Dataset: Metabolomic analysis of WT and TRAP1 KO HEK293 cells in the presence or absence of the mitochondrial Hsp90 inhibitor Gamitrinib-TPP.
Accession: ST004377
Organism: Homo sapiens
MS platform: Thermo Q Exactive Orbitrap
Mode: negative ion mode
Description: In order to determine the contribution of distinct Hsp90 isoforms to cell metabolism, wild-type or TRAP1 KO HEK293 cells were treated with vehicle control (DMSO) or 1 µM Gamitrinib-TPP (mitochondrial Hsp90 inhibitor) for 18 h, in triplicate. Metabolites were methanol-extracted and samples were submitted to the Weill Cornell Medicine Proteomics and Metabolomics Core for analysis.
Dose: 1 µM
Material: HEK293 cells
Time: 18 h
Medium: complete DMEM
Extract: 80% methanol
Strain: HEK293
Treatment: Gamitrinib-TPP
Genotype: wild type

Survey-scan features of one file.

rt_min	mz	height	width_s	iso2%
10.16	310.126	5.2e6	15	2
10.16	161.046	4.5e6	23	-
10.16	149.046	1.0e6	19	-
10.16	225.062	6.7e5	39	-
10.16	290.088	3.7e5	13	-
10.18	130.062	7.5e6	15	1
10.18	131.035	1.6e6	31	-
10.18	315.094	5.6e5	13	-
10.20	74.025	9.3e5	6	-
10.20	316.117	4.2e5	13	-
10.20	287.052	4.0e5	17	-
10.20	436.165	3.9e5	12	-
10.22	89.025	1.3e7	6	1
10.22	135.030	1.0e7	14	-
10.22	367.105	1.0e7	17	3
10.22	366.109	2.6e6	17	-
10.22	240.081	5.0e5	37	22
10.24	547.169	6.5e5	20	6
10.26	87.009	1.9e6	29	-
10.26	127.051	6.6e5	15	-
10.28	88.040	5.7e6	15	-
10.28	271.103	1.6e6	12	-
10.28	146.046	3.7e5	5	-
10.30	298.114	4.6e7	15	2
10.30	74.025	1.5e6	12	-
10.30	131.035	1.4e6	11	-
10.30	306.100	5.1e5	12	-
10.30	154.087	3.7e5	30	-
10.32	118.051	7.0e7	15	1
10.32	88.004	1.2e6	12	-
10.32	72.009	1.0e6	17	-
10.32	307.114	3.5e5	12	-
10.34	334.126	2.5e6	13	3
10.36	200.054	2.5e6	14	-
10.36	259.091	1.0e6	12	-
10.38	154.062	2.1e7	13	1
10.38	115.040	8.1e5	73	-
10.38	295.102	4.5e5	11	-
10.39	245.043	4.4e6	11	2
10.39	124.007	2.1e6	4	-
